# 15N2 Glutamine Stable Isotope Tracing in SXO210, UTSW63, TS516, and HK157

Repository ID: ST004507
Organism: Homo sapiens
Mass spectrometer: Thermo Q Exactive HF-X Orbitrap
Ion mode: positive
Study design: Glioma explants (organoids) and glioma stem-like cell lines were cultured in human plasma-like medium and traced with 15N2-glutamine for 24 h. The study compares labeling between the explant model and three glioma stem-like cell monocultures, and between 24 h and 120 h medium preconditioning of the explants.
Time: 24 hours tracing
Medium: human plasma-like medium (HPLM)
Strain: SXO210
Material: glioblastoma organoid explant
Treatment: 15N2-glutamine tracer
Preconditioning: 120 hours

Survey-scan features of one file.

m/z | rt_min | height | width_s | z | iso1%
110.027 | 7.87 | 2.0e8 | 5 | 1 | 1
85.041 | 7.87 | 1.6e7 | 3 | - | -
70.065 | 7.87 | 1.9e6 | 10 | - | -
149.066 | 7.89 | 2.8e6 | 5 | - | -
169.985 | 7.89 | 1.7e6 | 10 | - | -
147.076 | 7.91 | 6.0e7 | 6 | - | -
88.076 | 7.91 | 4.6e7 | 8 | 1 | 3
130.050 | 7.91 | 3.6e7 | 6 | - | -
171.052 | 7.93 | 3.3e6 | 3 | - | -
106.086 | 7.95 | 4.0e8 | 8 | - | -
131.049 | 7.95 | 2.4e6 | 7 | - | -
147.076 | 7.97 | 6.0e7 | 9 | 1 | 2
85.041 | 7.97 | 5.2e7 | 9 | 1 | 3
130.050 | 7.97 | 3.7e7 | 7 | 1 | 1
148.073 | 7.97 | 1.9e7 | 12 | 1 | 2
84.044 | 7.97 | 9.8e6 | 12 | 1 | 4
187.026 | 7.97 | 3.2e6 | 8 | - | -
149.070 | 7.99 | 3.0e8 | 6 | 1 | 4
131.047 | 7.99 | 1.5e8 | 5 | 1 | 3
171.052 | 7.99 | 6.0e6 | 9 | - | -
103.065 | 7.99 | 2.2e6 | 12 | - | -
172.073 | 7.99 | 1.7e6 | 14 | - | -
131.047 | 8.04 | 1.4e8 | 14 | - | -
85.041 | 8.04 | 3.3e7 | 7 | - | -
149.070 | 8.06 | 2.0e8 | 6 | - | -
106.086 | 8.06 | 1.3e8 | 8 | - | -
147.076 | 8.06 | 2.9e7 | 8 | - | -
133.060 | 8.06 | 1.1e7 | 3 | - | -
130.050 | 8.08 | 1.9e7 | 6 | - | -
122.081 | 8.08 | 1.1e7 | 5 | - | -
104.070 | 8.08 | 9.3e6 | 9 | 1 | 2
118.086 | 8.10 | 1.1e7 | 9 | - | -
88.076 | 8.10 | 1.0e7 | 3 | - | -
118.061 | 8.10 | 9.8e6 | 3 | - | -
76.039 | 8.10 | 2.0e6 | 3 | - | -
133.061 | 8.12 | 2.6e7 | 5 | 1 | 2
76.039 | 8.14 | 1.0e7 | 5 | 1 | 2
95.060 | 8.14 | 3.1e6 | 17 | - | -
149.070 | 8.16 | 7.4e7 | 7 | - | -
132.077 | 8.16 | 3.8e7 | 8 | - | -
149.070 | 8.19 | 2.7e7 | 7 | - | -
110.071 | 8.19 | 1.8e6 | 8 | - | -
132.077 | 8.21 | 3.7e7 | 5 | - | -
122.081 | 8.23 | 2.2e7 | 13 | - | -
106.050 | 8.23 | 1.5e7 | 5 | 1 | 2
156.076 | 8.23 | 1.1e7 | 15 | - | -
90.091 | 8.23 | 9.6e6 | 7 | - | -
150.112 | 8.23 | 4.2e6 | 21 | - | -
83.060 | 8.23 | 3.8e6 | 6 | - | -
90.091 | 8.27 | 1.1e7 | 5 | - | -
216.063 | 8.27 | 7.4e6 | 7 | 1 | 2
106.050 | 8.29 | 2.0e7 | 6 | 1 | 2
184.073 | 8.33 | 3.6e8 | 11 | 1 | 5
262.050 | 8.33 | 2.3e7 | 9 | 1 | 2
206.055 | 8.33 | 4.3e6 | 10 | - | -
86.096 | 8.33 | 2.0e6 | 10 | - | -
124.999 | 8.33 | 1.6e6 | 9 | - | -
367.138 | 8.35 | 3.4e6 | 6 | - | -
176.103 | 8.37 | 3.7e7 | 7 | 1 | 3
159.076 | 8.37 | 1.7e7 | 9 | 1 | 4
148.060 | 8.37 | 1.6e7 | 5 | - | -
184.069 | 8.37 | 1.8e6 | 11 | - | -
84.044 | 8.40 | 2.1e7 | 3 | - | -
90.091 | 8.40 | 1.6e7 | 25 | 1 | 3
309.087 | 8.40 | 5.2e6 | 9 | - | -
184.069 | 8.40 | 3.0e6 | 6 | - | -
308.091 | 8.42 | 1.6e8 | 10 | 1 | 6
144.982 | 8.42 | 2.6e6 | 35 | - | -
84.044 | 8.44 | 5.9e7 | 3 | 1 | 3
330.072 | 8.44 | 2.1e7 | 11 | 1 | 5
130.050 | 8.46 | 7.2e7 | 6 | 1 | 2
346.046 | 8.46 | 1.4e7 | 9 | 1 | 6
148.060 | 8.48 | 4.6e8 | 8 | 1 | 5
84.044 | 8.48 | 8.2e7 | 3 | 1 | 3
212.095 | 8.48 | 5.6e7 | 39 | 1 | 3
149.057 | 8.48 | 3.9e7 | 9 | 1 | 2
102.055 | 8.48 | 2.0e7 | 8 | 1 | 2
84.044 | 8.50 | 7.2e7 | 8 | 1 | 3
162.076 | 8.50 | 3.7e7 | 3 | - | -
85.041 | 8.50 | 7.0e6 | 9 | - | -
130.050 | 8.52 | 6.2e7 | 6 | 1 | 3
84.044 | 8.52 | 5.3e7 | 5 | 1 | 4
144.065 | 8.54 | 3.0e7 | 3 | 1 | 3
162.076 | 8.55 | 1.2e8 | 7 | 1 | 4
204.086 | 8.55 | 4.4e6 | 8 | 1 | 8
122.081 | 8.57 | 1.6e7 | 15 | - | -
98.060 | 8.57 | 6.7e6 | 7 | - | -
116.070 | 8.57 | 4.6e6 | 8 | - | -
163.073 | 8.57 | 3.4e6 | 7 | 1 | 6
156.076 | 8.63 | 1.3e7 | 13 | - | -
122.081 | 8.65 | 2.0e7 | 6 | - | -
134.044 | 8.65 | 2.9e6 | 8 | - | -
132.077 | 8.69 | 1.1e7 | 18 | - | -
118.086 | 8.69 | 9.6e6 | 9 | - | -
95.060 | 8.69 | 3.1e6 | 14 | - | -
104.070 | 8.69 | 2.0e6 | 14 | 1 | 2
148.060 | 8.71 | 1.6e7 | 9 | - | -
331.044 | 8.71 | 3.7e6 | 9 | 1 | 7
122.081 | 8.74 | 2.4e7 | 6 | - | -
90.091 | 8.74 | 9.2e6 | 10 | - | -
